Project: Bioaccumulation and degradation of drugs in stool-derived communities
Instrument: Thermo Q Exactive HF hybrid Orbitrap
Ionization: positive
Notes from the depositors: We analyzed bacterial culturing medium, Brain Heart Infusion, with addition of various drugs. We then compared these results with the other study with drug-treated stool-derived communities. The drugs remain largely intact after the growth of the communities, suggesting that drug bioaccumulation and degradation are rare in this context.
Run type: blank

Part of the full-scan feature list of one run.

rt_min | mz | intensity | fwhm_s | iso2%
2.34 | 226.155 | 1.4e5 | 2 | -
2.34 | 142.948 | 4.4e4 | 4 | -
2.34 | 313.929 | 4.4e4 | 7 | -
2.34 | 131.082 | 3.2e4 | 6 | -
2.34 | 214.065 | 3.0e4 | 2 | -
2.34 | 79.009 | 2.7e4 | 4 | -
2.34 | 214.102 | 1.9e5 | 4 | -
2.34 | 289.889 | 5.1e4 | 3 | -
2.34 | 173.960 | 4.0e4 | 5 | -
2.34 | 171.959 | 3.8e4 | 7 | -
2.34 | 131.090 | 3.4e4 | 2 | -
2.34 | 145.954 | 3.3e4 | 4 | -
2.34 | 211.941 | 2.9e4 | 3 | -
2.35 | 227.086 | 6.5e5 | 2 | -
2.35 | 205.104 | 2.5e5 | 2 | -
2.35 | 128.057 | 1.7e5 | 2 | -
2.35 | 390.704 | 1.7e5 | 4 | -
2.35 | 229.155 | 1.6e5 | 4 | -
2.35 | 243.060 | 1.2e5 | 2 | -
2.35 | 195.994 | 9.7e4 | 35 | -
2.35 | 314.850 | 5.5e4 | 7 | -
2.35 | 184.933 | 4.5e4 | 4 | -
2.35 | 133.079 | 3.8e4 | 3 | -
2.35 | 252.189 | 3.4e4 | 2 | -
2.35 | 237.009 | 3.2e4 | 2 | -
2.36 | 106.087 | 2.8e5 | 14 | -
2.36 | 183.149 | 4.3e4 | 4 | -
2.36 | 159.121 | 4.1e4 | 13 | -
2.36 | 303.148 | 4.1e4 | 5 | -
2.36 | 655.851 | 3.1e4 | 3 | -
2.36 | 196.156 | 4.2e4 | 2 | -
2.36 | 293.119 | 3.1e4 | 3 | -
2.37 | 223.108 | 1.2e5 | 4 | -
2.37 | 85.029 | 8.9e4 | 2 | -
2.37 | 214.109 | 8.3e4 | 5 | -
2.37 | 154.061 | 8.0e4 | 3 | -
2.37 | 193.930 | 7.9e4 | 8 | -
2.37 | 204.123 | 4.1e4 | 6 | -
2.37 | 304.916 | 3.9e4 | 2 | -
2.37 | 332.911 | 3.7e4 | 11 | -
2.37 | 432.238 | 3.4e4 | 4 | -
2.37 | 112.040 | 3.0e4 | 4 | -
2.38 | 328.915 | 4.0e5 | 12 | -
2.38 | 206.136 | 3.3e5 | 2 | -
2.38 | 332.893 | 1.0e5 | 5 | -
2.38 | 330.916 | 9.7e4 | 11 | -
2.38 | 199.144 | 4.1e4 | 8 | -
2.38 | 193.959 | 3.5e4 | 5 | -
2.39 | 242.119 | 2.6e5 | 2 | -
2.39 | 112.051 | 8.9e4 | 13 | -
2.39 | 132.108 | 7.4e4 | 13 | -
2.39 | 330.170 | 5.4e4 | 13 | -
2.39 | 327.919 | 4.7e4 | 10 | -
2.39 | 201.976 | 4.7e4 | 4 | -
2.39 | 212.092 | 4.2e4 | 12 | -
2.39 | 341.924 | 4.1e4 | 6 | -
2.39 | 294.863 | 4.1e4 | 3 | -
2.39 | 385.351 | 3.7e4 | 5 | -
2.39 | 109.102 | 3.5e4 | 7 | -
2.39 | 372.840 | 3.3e4 | 5 | -
2.39 | 177.055 | 2.7e4 | 3 | -
2.39 | 196.120 | 7.8e4 | 9 | -
2.39 | 224.095 | 5.8e4 | 5 | -
2.39 | 118.111 | 5.3e4 | 7 | -
2.39 | 151.062 | 4.3e4 | 3 | -
2.39 | 330.009 | 4.3e4 | 3 | -
2.39 | 163.095 | 3.8e4 | 12 | -
2.39 | 199.988 | 3.5e4 | 5 | -
2.39 | 294.228 | 2.8e4 | 2 | -
2.40 | 287.889 | 2.8e5 | 12 | -
2.40 | 118.081 | 9.4e4 | 8 | -
2.40 | 174.957 | 8.2e4 | 9 | -
2.40 | 176.139 | 7.7e4 | 10 | -
2.40 | 132.110 | 7.2e4 | 6 | -
2.40 | 120.091 | 6.6e4 | 13 | -
2.40 | 229.907 | 5.3e4 | 6 | -
2.40 | 236.957 | 5.2e4 | 7 | -
2.40 | 212.103 | 5.1e4 | 2 | -
2.40 | 196.183 | 4.7e4 | 3 | -
2.40 | 88.051 | 4.0e4 | 4 | -
2.40 | 131.090 | 3.4e4 | 3 | -
2.40 | 185.989 | 3.3e4 | 6 | -
2.40 | 307.900 | 3.2e4 | 5 | -
2.41 | 305.900 | 1.5e5 | 8 | -
2.41 | 299.913 | 7.2e4 | 11 | -
2.41 | 158.985 | 4.8e4 | 10 | -
2.41 | 327.078 | 4.6e4 | 6 | -
2.41 | 289.889 | 4.3e4 | 3 | -
2.41 | 186.956 | 3.7e4 | 3 | -
2.41 | 146.118 | 3.3e4 | 3 | -
2.41 | 234.957 | 2.2e5 | 9 | -
2.41 | 201.991 | 1.6e5 | 11 | -
2.41 | 62.061 | 1.3e5 | 12 | -
2.41 | 119.112 | 8.1e4 | 2 | -
2.41 | 226.012 | 5.9e4 | 15 | -
2.41 | 160.964 | 5.7e4 | 14 | -
2.41 | 306.916 | 5.3e4 | 3 | -
2.41 | 176.953 | 5.2e4 | 10 | -
2.41 | 210.170 | 4.2e4 | 3 | -
2.41 | 188.979 | 3.9e4 | 2 | -
2.41 | 303.948 | 3.9e4 | 6 | -
2.41 | 354.932 | 3.8e4 | 7 | -
2.41 | 380.887 | 3.7e4 | 2 | -
2.41 | 126.091 | 3.0e4 | 4 | -
2.42 | 167.013 | 1.0e5 | 8 | -
2.42 | 169.977 | 7.9e4 | 13 | -
2.42 | 277.965 | 7.6e4 | 10 | -
2.42 | 128.951 | 4.8e4 | 7 | -
2.42 | 368.860 | 4.7e4 | 3 | -
2.42 | 208.072 | 3.5e4 | 4 | -
2.43 | 236.939 | 1.7e5 | 9 | -
2.43 | 382.869 | 3.8e4 | 6 | -
2.43 | 87.092 | 2.7e4 | 4 | -
2.43 | 152.071 | 1.1e5 | 2 | -
2.43 | 214.030 | 7.9e4 | 4 | -
2.43 | 271.137 | 6.1e4 | 2 | -
2.43 | 183.149 | 4.8e4 | 5 | -
2.43 | 142.991 | 4.4e4 | 3 | -
2.43 | 104.053 | 4.2e4 | 29 | -
2.43 | 174.112 | 4.2e4 | 37 | -
2.43 | 150.027 | 4.2e4 | 5 | -
2.43 | 244.191 | 4.1e4 | 3 | -
2.43 | 170.027 | 3.9e4 | 2 | -
2.43 | 106.080 | 3.4e4 | 2 | -
2.44 | 258.033 | 7.7e5 | 3 | 21
2.44 | 140.076 | 5.4e5 | 2 | -
2.44 | 253.054 | 4.8e5 | 3 | -
2.44 | 369.129 | 4.0e5 | 2 | -
2.44 | 153.077 | 3.8e5 | 3 | -
2.44 | 107.087 | 3.3e5 | 2 | -
2.44 | 248.005 | 3.1e5 | 3 | -
2.44 | 111.097 | 2.1e5 | 2 | -
2.44 | 66.043 | 1.9e5 | 2 | -
2.44 | 398.985 | 1.9e5 | 2 | -
2.44 | 257.026 | 1.7e5 | 2 | -
2.44 | 105.070 | 1.7e5 | 12 | -
2.44 | 60.075 | 1.6e5 | 2 | -
2.44 | 114.099 | 1.5e5 | 2 | -
2.44 | 310.005 | 1.4e5 | 3 | -
2.44 | 269.986 | 1.3e5 | 2 | -
2.44 | 154.083 | 1.1e5 | 2 | -
2.44 | 368.122 | 1.0e5 | 2 | -
2.44 | 94.071 | 9.5e4 | 2 | -
2.44 | 262.029 | 9.3e4 | 2 | -
2.44 | 400.985 | 6.2e4 | 2 | -
2.44 | 236.086 | 5.7e4 | 2 | -
2.44 | 155.118 | 5.4e4 | 5 | -
2.44 | 119.084 | 5.3e4 | 17 | -
2.44 | 217.155 | 5.2e4 | 5 | -
2.44 | 184.181 | 4.7e4 | 15 | -
2.44 | 136.051 | 4.2e4 | 2 | -
2.44 | 159.149 | 3.9e4 | 4 | -
2.44 | 257.036 | 3.8e4 | 2 | -
2.45 | 159.108 | 2.8e5 | 2 | -
2.45 | 122.081 | 2.7e5 | 10 | -
2.45 | 87.044 | 1.9e5 | 118 | -
2.45 | 89.035 | 1.5e5 | 7 | -
2.45 | 391.111 | 1.5e5 | 2 | -
2.45 | 159.098 | 1.4e5 | 3 | -
2.45 | 156.096 | 9.9e4 | 2 | -
2.45 | 331.987 | 9.8e4 | 2 | -
2.45 | 250.002 | 9.8e4 | 2 | -
2.45 | 132.108 | 9.1e4 | 10 | -
2.45 | 132.130 | 6.5e4 | 16 | -
2.45 | 295.989 | 5.0e4 | 2 | -
2.45 | 142.082 | 4.9e4 | 2 | -
2.45 | 184.133 | 4.6e4 | 5 | -
2.45 | 168.077 | 3.9e4 | 3 | -
2.45 | 134.118 | 2.8e4 | 5 | -
2.46 | 74.061 | 5.4e5 | 20 | -
2.46 | 280.015 | 2.8e5 | 3 | -
2.46 | 202.072 | 1.4e5 | 3 | -
2.46 | 69.045 | 6.5e4 | 14 | -
2.46 | 133.099 | 6.5e4 | 23 | -
2.46 | 132.129 | 6.3e4 | 23 | -
2.46 | 132.066 | 5.6e4 | 10 | -
2.46 | 393.111 | 4.7e4 | 2 | -
2.46 | 152.054 | 4.4e4 | 10 | -
2.46 | 151.087 | 4.3e4 | 5 | -
2.46 | 132.112 | 4.2e4 | 4 | -
2.46 | 356.279 | 3.4e4 | 5 | -
2.46 | 213.113 | 3.2e4 | 3 | -
2.46 | 212.149 | 3.0e4 | 8 | -
2.46 | 214.074 | 7.0e4 | 5 | -
2.46 | 174.087 | 5.7e4 | 11 | -
2.46 | 160.097 | 4.6e4 | 20 | -
2.46 | 128.951 | 4.4e4 | 3 | -
2.46 | 194.081 | 4.1e4 | 2 | -
2.47 | 156.077 | 1.7e5 | 11 | -
2.47 | 92.071 | 1.6e5 | 10 | -
2.47 | 253.965 | 1.4e5 | 7 | -
2.47 | 89.071 | 9.3e4 | 11 | -
2.47 | 328.012 | 5.3e4 | 39 | -
2.47 | 328.139 | 5.1e4 | 6 | -
2.47 | 251.889 | 4.7e4 | 12 | -
2.47 | 131.090 | 3.9e4 | 3 | -
2.47 | 199.144 | 3.2e4 | 5 | -
2.48 | 254.949 | 9.7e4 | 11 | -
2.48 | 125.986 | 8.0e4 | 14 | -
2.48 | 149.111 | 7.4e4 | 2 | -
2.48 | 152.130 | 6.6e4 | 4 | -
2.48 | 141.066 | 5.8e4 | 10 | -
2.48 | 151.121 | 5.2e4 | 2 | -
2.48 | 159.121 | 4.4e4 | 7 | -
2.48 | 88.114 | 3.5e4 | 3 | -
2.48 | 202.144 | 3.5e4 | 8 | -
2.48 | 302.248 | 2.6e4 | 4 | -
2.48 | 64.016 | 6.8e5 | 3 | -
2.48 | 146.092 | 1.6e5 | 4 | -
2.48 | 212.939 | 1.2e5 | 7 | -
2.48 | 168.920 | 7.6e4 | 5 | -
2.48 | 131.118 | 5.7e4 | 39 | -
2.48 | 199.917 | 5.7e4 | 2 | -
2.48 | 314.850 | 5.6e4 | 2 | -
2.48 | 115.050 | 5.5e4 | 8 | -
2.48 | 230.949 | 5.0e4 | 6 | -
2.48 | 221.138 | 4.5e4 | 11 | -
2.48 | 142.004 | 3.6e4 | 2 | -
2.48 | 103.956 | 3.3e4 | 3 | -
2.48 | 380.198 | 3.0e4 | 2 | -
2.48 | 171.138 | 2.8e4 | 2 | -
2.49 | 209.946 | 2.6e5 | 7 | -
2.49 | 162.981 | 6.4e4 | 5 | -
2.49 | 220.891 | 4.9e4 | 2 | -
2.49 | 345.848 | 4.2e4 | 2 | -
2.49 | 309.227 | 3.7e4 | 2 | -
2.49 | 107.061 | 3.2e4 | 3 | -
2.49 | 123.081 | 3.1e4 | 2 | -
2.49 | 227.139 | 2.7e4 | 2 | -
2.50 | 160.986 | 1.4e5 | 4 | -
2.50 | 304.926 | 8.2e4 | 5 | -
2.50 | 261.917 | 7.6e4 | 8 | -
2.50 | 186.956 | 4.6e4 | 2 | -
2.50 | 263.899 | 1.1e5 | 5 | -
2.50 | 215.139 | 9.1e4 | 5 | -
2.50 | 192.102 | 5.4e4 | 28 | -
2.50 | 487.838 | 5.2e4 | 3 | -
2.51 | 175.119 | 4.5e5 | 3 | -
2.51 | 194.118 | 3.4e5 | 5 | -
2.51 | 226.061 | 1.8e5 | 2 | -
2.51 | 267.088 | 9.8e4 | 2 | -
2.51 | 155.174 | 8.5e4 | 2 | -
2.51 | 62.099 | 6.9e4 | 2 | -
2.51 | 118.110 | 6.2e4 | 12 | -
2.51 | 280.926 | 4.8e4 | 5 | -
2.52 | 248.043 | 3.6e5 | 2 | -
2.52 | 162.907 | 3.0e5 | 4 | -
2.52 | 125.130 | 2.9e5 | 2 | -
2.52 | 289.070 | 1.5e5 | 2 | -
2.52 | 381.869 | 1.2e5 | 4 | -
2.52 | 271.059 | 1.1e5 | 2 | -
2.52 | 293.041 | 8.8e4 | 2 | -
2.52 | 250.044 | 8.2e4 | 2 | -
2.52 | 191.128 | 5.3e4 | 10 | -
2.52 | 127.134 | 4.8e4 | 2 | -
2.52 | 62.982 | 4.6e4 | 4 | -
2.52 | 60.081 | 4.4e4 | 6 | -
2.52 | 162.050 | 4.3e4 | 4 | -
2.52 | 117.139 | 3.9e4 | 7 | -
2.52 | 178.035 | 3.1e4 | 3 | -
2.52 | 299.119 | 3.1e5 | 2 | -
2.52 | 316.030 | 3.0e5 | 2 | -
2.52 | 238.088 | 2.9e5 | 2 | -
2.52 | 80.948 | 1.9e5 | 5 | -
2.52 | 107.967 | 1.7e5 | 10 | -
2.52 | 184.889 | 1.6e5 | 5 | -
2.52 | 198.957 | 1.3e5 | 3 | -
2.52 | 81.135 | 9.5e4 | 3 | -
2.52 | 463.142 | 8.2e4 | 2 | -
2.52 | 82.945 | 7.4e4 | 7 | -
2.52 | 386.019 | 6.7e4 | 2 | -
2.52 | 318.031 | 6.7e4 | 2 | -
2.52 | 163.907 | 4.7e4 | 2 | -
2.52 | 82.066 | 2.8e4 | 3 | -
2.53 | 306.075 | 6.7e5 | 2 | -
2.53 | 203.223 | 5.4e5 | 4 | -
2.53 | 164.930 | 2.9e5 | 9 | -
2.53 | 374.062 | 2.6e5 | 2 | -
2.53 | 384.018 | 1.9e5 | 2 | -
2.53 | 129.139 | 1.0e5 | 4 | -
2.53 | 128.954 | 9.6e4 | 3 | -
2.53 | 145.097 | 8.4e4 | 10 | -
2.53 | 452.005 | 7.8e4 | 2 | -
2.53 | 331.887 | 5.4e4 | 4 | -
2.53 | 79.125 | 4.9e4 | 2 | -
2.53 | 106.951 | 4.4e4 | 4 | -
2.53 | 204.123 | 4.0e4 | 4 | -
2.53 | 112.087 | 3.0e4 | 5 | -
2.54 | 236.072 | 2.2e5 | 5 | -
2.54 | 442.050 | 1.6e5 | 3 | -
2.54 | 510.038 | 1.2e5 | 2 | -
2.54 | 99.092 | 1.1e5 | 11 | -
2.54 | 232.918 | 1.0e5 | 5 | -
2.54 | 264.928 | 8.0e4 | 3 | -
2.54 | 519.993 | 5.7e4 | 2 | -
2.54 | 175.954 | 5.2e4 | 5 | -
2.54 | 118.078 | 3.9e4 | 6 | -
2.54 | 326.254 | 3.8e4 | 8 | -
2.54 | 277.910 | 3.8e4 | 3 | -
2.54 | 215.126 | 3.8e4 | 3 | -
2.55 | 120.081 | 8.2e5 | 63 | -
2.55 | 111.092 | 2.1e5 | 14 | -
2.55 | 242.926 | 1.8e5 | 4 | -
2.55 | 140.068 | 1.6e5 | 4 | -
2.55 | 252.876 | 1.1e5 | 4 | -
2.55 | 214.070 | 7.6e4 | 8 | -
2.55 | 311.929 | 5.6e4 | 3 | -
2.55 | 302.899 | 5.4e4 | 6 | -
2.55 | 332.916 | 4.9e4 | 2 | -
2.55 | 196.184 | 4.4e4 | 10 | -
2.55 | 128.143 | 4.2e4 | 6 | -
2.55 | 87.056 | 3.7e4 | 15 | -
2.55 | 420.333 | 3.7e4 | 10 | -
2.55 | 343.154 | 3.3e4 | 3 | -
2.55 | 185.115 | 4.7e5 | 5 | 56
2.55 | 306.895 | 1.8e5 | 5 | -
2.55 | 164.125 | 1.6e5 | 3 | -
2.55 | 238.907 | 1.3e5 | 5 | -
2.55 | 131.082 | 1.2e5 | 3 | -
2.55 | 214.105 | 9.8e4 | 8 | -
2.55 | 442.870 | 9.6e4 | 4 | -
2.55 | 298.882 | 7.9e4 | 4 | -
2.55 | 308.890 | 7.8e4 | 5 | -
2.55 | 105.043 | 7.0e4 | 5 | -
2.55 | 148.097 | 6.5e4 | 6 | -
2.55 | 510.857 | 6.2e4 | 3 | -
2.55 | 111.044 | 6.0e4 | 16 | -
2.55 | 351.099 | 5.7e4 | 7 | -
2.55 | 378.900 | 5.4e4 | 3 | -
2.55 | 197.167 | 5.3e4 | 10 | -
2.55 | 353.869 | 5.3e4 | 3 | -
2.55 | 578.025 | 5.2e4 | 3 | -
2.55 | 245.186 | 5.0e4 | 6 | -
2.55 | 184.181 | 4.5e4 | 7 | -
2.55 | 76.076 | 4.5e4 | 17 | -
2.55 | 123.092 | 4.0e4 | 5 | -
2.55 | 137.070 | 3.4e4 | 5 | -
2.56 | 430.914 | 8.0e5 | 3 | -
2.56 | 498.901 | 4.4e5 | 3 | -
2.56 | 440.869 | 3.0e5 | 3 | -
2.56 | 216.923 | 2.8e5 | 5 | -
2.56 | 566.888 | 2.1e5 | 3 | -
2.56 | 166.128 | 1.6e5 | 3 | -
2.56 | 189.123 | 1.3e5 | 14 | -
2.56 | 352.898 | 1.2e5 | 4 | -
2.56 | 320.864 | 1.2e5 | 4 | -
2.56 | 284.910 | 1.0e5 | 3 | -
2.56 | 218.920 | 9.1e4 | 5 | -
2.56 | 61.085 | 7.3e4 | 3 | -
2.56 | 559.517 | 7.1e4 | 7 | -
2.56 | 310.913 | 6.8e4 | 3 | -
2.56 | 576.843 | 6.6e4 | 2 | -
2.56 | 69.070 | 6.1e4 | 26 | -
2.56 | 446.888 | 5.1e4 | 3 | -
2.56 | 330.170 | 4.7e4 | 23 | -
2.56 | 123.081 | 4.5e4 | 5 | -
2.56 | 165.728 | 4.4e4 | 3 | -
2.56 | 112.051 | 3.8e4 | 5 | -
2.57 | 304.894 | 7.1e5 | 5 | -
2.57 | 372.882 | 4.2e5 | 4 | 31
2.57 | 508.857 | 1.7e5 | 3 | -
2.57 | 243.942 | 1.4e5 | 5 | -
2.57 | 634.876 | 1.3e5 | 2 | -
2.57 | 203.053 | 1.1e5 | 2 | -
2.57 | 702.863 | 1.0e5 | 2 | -
2.57 | 540.889 | 8.8e4 | 2 | -
2.57 | 420.885 | 8.3e4 | 3 | -
2.57 | 488.872 | 7.1e4 | 3 | -
2.57 | 482.857 | 6.9e4 | 3 | -
2.57 | 388.852 | 6.5e4 | 3 | -
2.57 | 230.894 | 5.4e4 | 5 | -
2.57 | 349.892 | 5.2e4 | 3 | -
2.57 | 447.904 | 4.8e4 | 2 | -
2.57 | 214.101 | 1.7e5 | 4 | -
2.57 | 269.958 | 1.2e5 | 2 | -
2.57 | 300.905 | 7.7e4 | 4 | -
2.57 | 379.917 | 6.6e4 | 3 | -
2.57 | 414.940 | 6.0e4 | 2 | -
2.57 | 137.107 | 4.5e4 | 3 | -
2.57 | 173.079 | 4.4e4 | 8 | -
2.57 | 242.284 | 4.3e4 | 6 | -
2.57 | 587.549 | 4.2e4 | 7 | -
2.57 | 238.165 | 4.0e4 | 4 | -
2.57 | 183.149 | 3.1e4 | 5 | -
2.58 | 133.983 | 2.0e5 | 3 | -
2.58 | 77.039 | 1.4e5 | 6 | -
2.58 | 278.965 | 1.0e5 | 2 | -
2.58 | 346.952 | 9.2e4 | 2 | -
2.58 | 233.078 | 9.0e4 | 11 | -
2.58 | 250.178 | 9.0e4 | 6 | -
2.58 | 196.218 | 7.0e4 | 7 | -
2.58 | 376.878 | 4.1e4 | 3 | -
2.58 | 240.903 | 4.0e4 | 7 | -
2.58 | 424.895 | 3.9e4 | 2 | -
2.58 | 170.027 | 3.2e4 | 3 | -
2.59 | 210.978 | 2.2e5 | 2 | -
2.59 | 198.177 | 1.5e5 | 12 | -
2.59 | 335.125 | 1.2e5 | 9 | -
2.59 | 236.907 | 1.1e5 | 8 | -
2.59 | 345.897 | 6.2e4 | 5 | -
